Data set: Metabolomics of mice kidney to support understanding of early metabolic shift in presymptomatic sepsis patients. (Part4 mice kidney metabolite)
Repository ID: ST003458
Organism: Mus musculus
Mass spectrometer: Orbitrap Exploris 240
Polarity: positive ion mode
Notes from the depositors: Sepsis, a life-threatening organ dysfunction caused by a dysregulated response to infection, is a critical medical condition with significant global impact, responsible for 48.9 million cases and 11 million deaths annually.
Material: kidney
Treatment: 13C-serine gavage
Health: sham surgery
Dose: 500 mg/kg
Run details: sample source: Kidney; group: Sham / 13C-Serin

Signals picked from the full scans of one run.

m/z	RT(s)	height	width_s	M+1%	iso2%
173.029	8	2.5e5	23	-	-
117.959	11	1.0e6	4	-	-
159.013	14	7.6e5	32	3	8
417.840	14	1.5e5	18	17	-
431.819	14	4.3e5	32	18	14
429.824	15	1.0e5	32	-	-
400.801	16	1.9e5	46	-	-
88.968	16	1.5e5	12	-	-
97.966	16	9.1e4	24	-	-
150.969	16	8.9e5	12	2	2
104.963	16	3.3e5	18	-	-
96.982	16	2.1e5	20	-	-
81.954	16	1.9e5	22	-	-
130.963	16	9.2e4	12	-	-
89.964	17	6.6e5	9	-	-
79.956	17	4.4e5	20	-	-
191.972	17	4.3e5	38	-	-
264.873	17	3.4e5	46	7	9
135.969	18	4.1e5	49	-	-
263.889	18	3.1e5	44	6	16
115.963	18	1.3e5	51	-	-
282.883	18	1.3e5	46	-	-
418.811	18	1.1e5	46	-	-
281.899	18	1.0e5	44	-	-
98.980	18	1.0e5	21	-	-
480.836	28	9.9e4	50	-	-
462.825	35	2.4e5	50	-	-
118.086	40	8.4e5	37	-	-
114.066	40	1.1e5	21	-	-
69.045	42	4.4e5	20	-	-
90.971	43	1.0e5	49	-	-
89.964	47	6.7e5	27	-	-
176.972	48	1.8e5	51	-	-
114.066	48	1.1e5	7	-	-
73.969	54	3.6e5	51	-	-
118.966	54	1.5e5	52	-	-
305.148	55	6.0e5	3	14	38
265.145	55	5.4e5	3	11	46
293.119	55	4.9e5	3	9	47
303.148	55	4.7e5	3	13	-
204.220	55	3.1e5	3	10	-
112.112	55	2.4e5	5	-	-
172.992	55	1.8e5	51	-	-
297.115	55	1.2e5	3	-	-
162.956	55	1.2e5	23	-	-
449.078	55	1.1e5	3	-	-
329.096	55	9.3e4	3	-	-
114.066	56	1.1e5	3	-	-
69.045	57	3.9e5	11	-	-
72.081	58	5.7e5	4	-	-
248.090	58	2.0e5	4	-	-
208.087	58	1.6e5	3	-	-
75.092	58	1.6e5	4	-	-
147.163	58	9.6e4	3	-	-
89.964	59	5.5e5	9	-	-
114.066	59	1.0e5	4	-	-
278.207	60	1.3e5	4	-	-
86.993	61	1.0e6	4	13	14
101.008	61	8.9e5	4	10	13
130.965	61	8.5e5	4	3	-
216.951	61	8.1e5	4	13	15
132.998	61	6.4e5	4	7	24
148.976	61	5.7e5	4	-	-
234.961	61	4.8e5	4	-	-
218.984	61	4.7e5	4	22	22
248.901	61	3.8e5	4	-	-
116.986	61	3.7e5	4	-	-
232.928	61	2.9e5	3	-	-
114.988	61	2.8e5	4	13	-
68.982	61	2.6e5	4	-	-
232.923	61	2.1e5	4	20	18
232.999	61	1.9e5	3	-	-
151.009	61	1.8e5	4	-	-
214.918	61	1.8e5	2	-	-
86.009	61	1.7e5	4	-	-
147.014	61	1.7e5	4	-	-
249.949	61	1.6e5	4	17	22
137.029	61	1.3e5	4	-	-
198.940	61	1.1e5	2	-	-
230.890	61	1.1e5	4	-	-
218.186	61	1.1e5	3	-	-
133.035	61	1.1e5	3	-	-
104.019	61	1.0e5	3	-	-
346.909	61	9.5e4	3	-	-
200.973	61	9.4e4	3	-	-
105.003	61	7.4e5	4	4	15
89.107	61	5.6e5	4	-	-
73.084	61	1.6e5	4	-	-
125.953	61	1.0e5	3	-	-
106.004	61	9.3e4	4	-	-
116.071	64	5.1e5	2	-	-
133.097	64	5.1e5	3	-	-
115.087	64	1.7e5	5	-	-
70.065	64	1.1e5	6	-	-
298.187	64	6.7e5	4	12	-
304.895	64	3.4e5	3	-	-
155.079	64	1.9e5	4	-	-
185.069	65	6.3e5	3	-	-
198.876	65	5.6e5	3	-	-
120.966	65	5.5e5	3	-	-
300.863	65	5.5e5	2	-	-
278.881	65	4.4e5	3	-	-
182.902	65	4.1e5	2	-	-
320.868	65	4.1e5	3	-	-
316.837	65	3.5e5	2	-	-
193.035	65	2.8e5	3	-	-
336.842	65	2.8e5	3	-	-
262.907	65	2.8e5	2	-	-
156.042	65	2.3e5	3	-	-
236.907	65	1.9e5	3	-	-
260.870	65	1.3e5	3	-	-
268.855	65	1.3e5	3	-	-
158.922	66	7.8e5	3	-	-
174.896	66	7.8e5	3	-	-
84.911	66	2.9e5	3	-	-
294.855	66	2.1e5	3	-	-
176.894	66	1.4e5	3	-	-
86.909	66	1.2e5	3	-	-
282.035	66	9.1e4	3	-	-
114.893	66	1.2e6	2	-	-
80.948	66	1.1e6	3	-	-
221.025	66	8.7e5	2	-	-
263.013	66	2.6e5	3	-	-
177.123	66	9.8e4	3	-	-
241.031	67	1.2e6	3	10	9
285.121	67	1.2e6	3	9	-
88.039	67	9.1e5	3	-	-
161.128	67	5.6e5	3	-	-
78.046	67	4.5e5	3	-	-
84.081	67	3.1e5	6	-	-
98.984	67	2.6e5	4	-	-
278.987	67	1.8e5	3	-	-
195.003	67	1.4e5	2	-	-
265.133	67	1.4e5	2	-	-
144.102	67	1.2e5	3	-	-
256.103	67	1.2e5	2	-	-
233.006	67	9.6e4	3	-	-
244.041	67	9.2e4	3	-	-
191.139	68	1.0e6	3	9	-
163.978	68	9.1e5	3	-	-
309.166	68	8.6e5	5	15	-
178.059	68	6.3e5	2	-	-
201.934	68	5.9e5	3	-	-
326.108	68	4.5e5	3	-	-
155.043	68	3.5e5	3	-	-
217.032	68	3.1e5	3	-	-
173.021	68	2.8e5	3	-	-
74.024	68	2.5e5	3	-	-
295.001	68	2.1e5	2	-	-
194.033	68	2.0e5	2	-	-
256.129	68	1.8e5	3	-	-
181.071	68	1.8e5	3	-	-
109.060	68	1.7e5	3	-	-
310.974	68	1.6e5	2	-	-
109.028	68	1.3e5	3	-	-
255.101	68	1.1e5	3	-	-
88.039	68	1.1e6	3	-	-
127.025	68	9.4e5	3	16	-
116.034	68	4.7e5	3	-	-
157.074	68	3.6e5	3	-	-
95.060	68	3.5e5	3	-	-
87.055	68	3.2e5	3	-	-
376.052	68	2.8e5	2	-	-
523.048	68	2.7e5	2	-	-
273.019	68	2.5e5	3	-	-
127.021	68	2.3e5	2	-	-
501.066	68	2.1e5	2	-	-
304.956	68	1.9e5	3	-	-
253.033	68	1.8e5	2	-	-
83.060	68	1.8e5	3	-	-
143.048	68	1.4e5	3	-	-
134.982	68	1.4e5	3	-	-
212.077	68	1.3e5	3	-	-
429.971	68	1.3e5	3	-	-
414.007	68	1.3e5	2	-	-
150.000	68	1.2e5	3	-	-
539.022	68	1.2e5	2	-	-
206.055	68	1.2e5	3	-	-
93.045	68	1.1e5	3	-	-
265.140	68	1.1e5	3	-	-
254.973	68	9.5e4	3	-	-
196.968	69	4.5e5	4	-	-
310.113	69	3.0e5	4	12	-
282.155	69	2.5e5	3	-	-
262.140	69	1.5e5	4	-	-
86.096	69	1.5e5	4	-	-
773.078	69	1.2e5	3	-	-
238.119	69	1.1e5	3	-	-
243.109	70	8.5e5	3	10	-
175.144	70	7.7e5	3	-	-
218.150	70	6.2e5	5	-	-
297.105	70	2.8e5	3	-	-
290.100	70	2.4e5	3	-	-
216.063	70	1.5e5	3	-	-
279.155	70	4.9e5	3	-	-
189.980	70	4.0e5	3	-	-
248.160	70	3.3e5	3	-	-
219.134	70	1.6e5	2	-	-
270.120	70	1.2e5	3	-	-
84.044	71	7.0e5	4	-	-
262.151	71	3.3e5	3	-	-
276.155	71	2.4e5	5	-	-
101.071	71	1.7e5	3	-	-
227.114	72	8.4e5	3	-	-
177.087	72	4.6e5	3	-	-
132.065	72	2.8e5	3	-	-
176.972	72	1.5e5	8	-	-
208.118	72	1.1e5	5	-	-
221.077	72	9.8e4	5	-	-
117.959	72	1.2e6	5	-	-
176.116	72	6.2e5	3	-	-
275.173	72	6.0e5	3	-	-
237.181	72	5.7e5	3	-	-
176.092	72	2.0e5	5	-	-
247.058	72	2.0e5	3	-	-
257.124	72	1.9e5	3	-	-
119.118	72	1.8e5	3	-	-
204.098	72	1.5e5	3	-	-
219.990	72	1.3e5	3	-	-
112.087	72	1.0e5	4	-	-
127.039	72	9.2e4	5	-	-
116.071	73	8.7e5	4	-	-
158.092	73	7.1e5	3	-	-
76.076	73	6.3e5	3	-	-
257.248	73	1.5e5	65	-	-
103.088	73	1.3e5	3	-	-
114.066	73	1.2e5	8	-	-
282.118	73	1.1e5	4	-	-
164.109	74	7.5e5	3	-	-
247.985	74	6.8e5	3	-	-
153.092	74	6.1e5	3	-	-
180.087	74	4.8e5	5	-	-
349.033	74	4.1e5	3	-	-
106.086	74	3.1e5	3	-	-
109.076	74	3.0e5	3	-	-
140.143	74	2.9e5	3	-	-
154.134	74	2.8e5	3	-	-
125.090	74	2.1e5	3	-	-
343.074	74	2.1e5	3	-	-
210.134	74	2.1e5	3	-	-
145.050	74	2.0e5	7	-	-
171.089	74	1.9e5	3	-	-
280.995	74	1.5e5	6	-	-
172.992	74	1.2e5	8	-	-
163.060	74	1.1e5	3	-	-
70.065	74	9.7e4	4	-	-
104.071	74	6.7e5	2	-	-
264.108	74	4.9e5	3	-	-
205.068	75	7.3e5	3	-	-
335.193	75	5.4e5	2	-	-
234.108	75	2.4e5	3	-	-
232.140	75	1.9e5	4	-	-
207.098	75	1.5e5	7	-	-
132.102	75	1.5e5	11	-	-
141.999	76	5.7e5	3	-	-
160.964	76	4.9e5	4	-	-
175.058	76	2.3e5	4	-	-
178.975	76	2.1e5	3	-	-
90.091	76	3.3e5	5	-	-
222.183	77	2.2e5	3	-	-
219.027	77	1.6e5	5	-	-
240.054	78	1.7e5	3	-	-
156.042	78	1.7e5	5	-	-
258.064	78	1.5e5	4	-	-
237.181	78	2.9e5	3	-	-
140.068	78	1.8e5	4	-	-
190.107	79	4.7e5	6	17	-
189.016	79	3.5e5	3	-	-
244.079	80	1.1e6	3	-	-
150.076	80	8.2e5	3	-	-
260.053	80	8.0e5	3	-	-
259.086	80	7.4e5	3	-	-
176.092	80	5.0e5	4	-	-
194.102	80	4.6e5	4	-	-
250.985	80	3.6e5	3	-	-
132.066	80	3.3e5	4	-	-
241.130	80	2.0e5	3	-	-
73.028	80	1.8e5	3	-	-
158.081	80	1.6e5	3	-	-
290.135	80	1.4e5	3	-	-
76.039	80	1.0e5	3	-	-
179.064	80	9.3e4	3	-	-
204.087	80	1.1e6	3	-	-
395.048	80	1.1e6	2	-	-
166.053	80	6.8e5	3	-	-
139.015	80	6.8e5	3	-	-
86.096	80	6.6e5	3	-	-
133.050	80	6.1e5	4	-	-
186.076	80	5.1e5	2	-	-
177.087	80	4.6e5	3	-	-
220.071	80	4.3e5	3	-	-
199.086	80	4.0e5	3	-	-
315.168	80	3.9e5	3	-	-
222.097	80	2.8e5	3	-	-
391.009	80	2.1e5	3	-	-
115.038	80	2.0e5	5	-	-
126.055	80	1.8e5	3	-	-
146.081	80	1.3e5	3	-	-
290.100	81	7.6e5	3	-	-
426.985	81	6.4e5	3	-	-
286.961	81	4.8e5	3	-	-
114.003	81	2.5e5	3	-	-
438.038	81	2.0e5	3	-	-
138.055	81	1.5e5	3	-	-
115.004	81	1.5e5	3	-	-
258.110	81	1.4e5	3	-	-
134.961	81	1.2e5	13	-	-
298.014	81	1.0e5	3	-	-
201.087	81	9.1e4	3	-	-
319.161	82	5.9e5	3	-	-
303.178	82	5.1e5	3	-	-
170.092	82	1.0e6	3	-	-
144.102	82	8.5e5	3	-	-
69.033	82	5.7e5	3	-	-
276.167	82	2.1e5	2	-	-
291.130	83	4.4e5	3	-	-
192.980	83	2.7e5	3	-	-
114.055	83	2.0e5	4	-	-
66.116	83	1.9e5	4	-	-
115.963	83	1.4e5	8	-	-
69.137	84	1.2e6	3	-	-
172.167	84	8.8e5	3	-	-
111.148	84	8.8e5	3	-	-
163.110	84	7.9e5	3	-	-
288.248	84	4.1e5	3	-	-
68.130	84	2.5e5	3	-	-
313.310	84	1.9e5	311	-	-
68.129	84	1.9e5	4	-	-
85.028	84	1.1e6	4	-	-
203.086	84	8.0e5	4	-	-
323.218	84	8.0e5	3	-	-
279.191	84	2.4e5	3	-	-
191.103	84	2.2e5	3	-	-
69.045	85	9.5e5	5	-	-
188.176	85	7.1e5	3	-	-
248.124	85	1.3e5	3	-	-
247.042	86	6.4e5	3	-	-
73.969	86	4.0e5	25	-	-
76.076	86	1.2e6	3	-	-
235.092	86	2.2e5	3	-	-
114.091	87	4.3e5	4	-	-
132.102	87	2.5e5	9	-	-
233.150	87	1.5e5	2	-	-
114.066	87	9.9e4	5	-	-
304.162	88	7.1e5	3	-	-
204.087	88	7.1e5	5	-	-
222.097	88	5.0e5	4	15	-
161.092	88	4.4e5	3	-	-
291.155	88	3.5e5	3	-	-
72.081	88	2.4e5	3	-	-
260.053	88	2.1e5	4	-	-
205.082	88	1.2e5	3	-	-
252.144	88	1.1e5	3	-	-
215.995	88	1.0e6	3	-	-
399.108	88	7.7e5	2	-	-
285.053	88	7.2e5	3	-	-
89.964	88	5.3e5	20	-	-
144.065	88	4.4e5	3	-	-
231.134	88	3.5e5	3	-	-
98.060	88	1.5e5	3	-	-
260.993	88	1.2e5	2	-	-
471.082	88	9.8e4	3	-	-
137.071	89	8.4e5	3	10	-
186.076	89	3.9e5	5	-	-
236.113	90	6.9e5	3	-	-
244.079	90	6.9e5	5	13	-
120.066	90	4.0e5	3	-	-
118.943	90	1.8e5	16	-	-
102.055	90	1.4e5	8	-	-
189.135	90	7.4e5	3	-	-
150.076	90	6.7e5	3	-	-
133.050	90	2.5e5	3	-	-
132.066	90	2.5e5	3	-	-
247.042	90	2.0e5	3	-	-
250.985	90	1.8e5	3	-	-
115.039	90	1.4e5	3	-	-
73.028	90	1.2e5	3	-	-
294.118	91	9.8e4	4	-	-
105.111	92	3.1e5	7	-	-
289.047	92	2.8e5	4	-	-
273.119	92	1.7e5	3	-	-
192.123	92	1.6e5	3	-	-
136.048	92	1.3e5	4	-	-
258.110	92	9.0e4	5	-	-
219.098	93	1.2e6	2	-	-
134.027	93	5.0e5	2	-	-
162.956	93	4.5e5	3	-	-
325.063	93	4.1e5	2	-	-
130.086	93	3.4e5	3	-	-
188.128	93	3.2e5	3	-	-
232.001	93	3.2e5	3	-	-
191.103	93	3.2e5	3	-	-
232.118	93	2.4e5	2	-	-
162.076	93	2.3e5	3	-	-
214.119	93	2.2e5	2	-	-
448.135	93	2.2e5	2	-	-
308.134	93	2.2e5	3	-	-
249.156	93	2.0e5	3	-	-
88.022	93	2.0e5	3	-	-
163.940	93	2.0e5	3	-	-
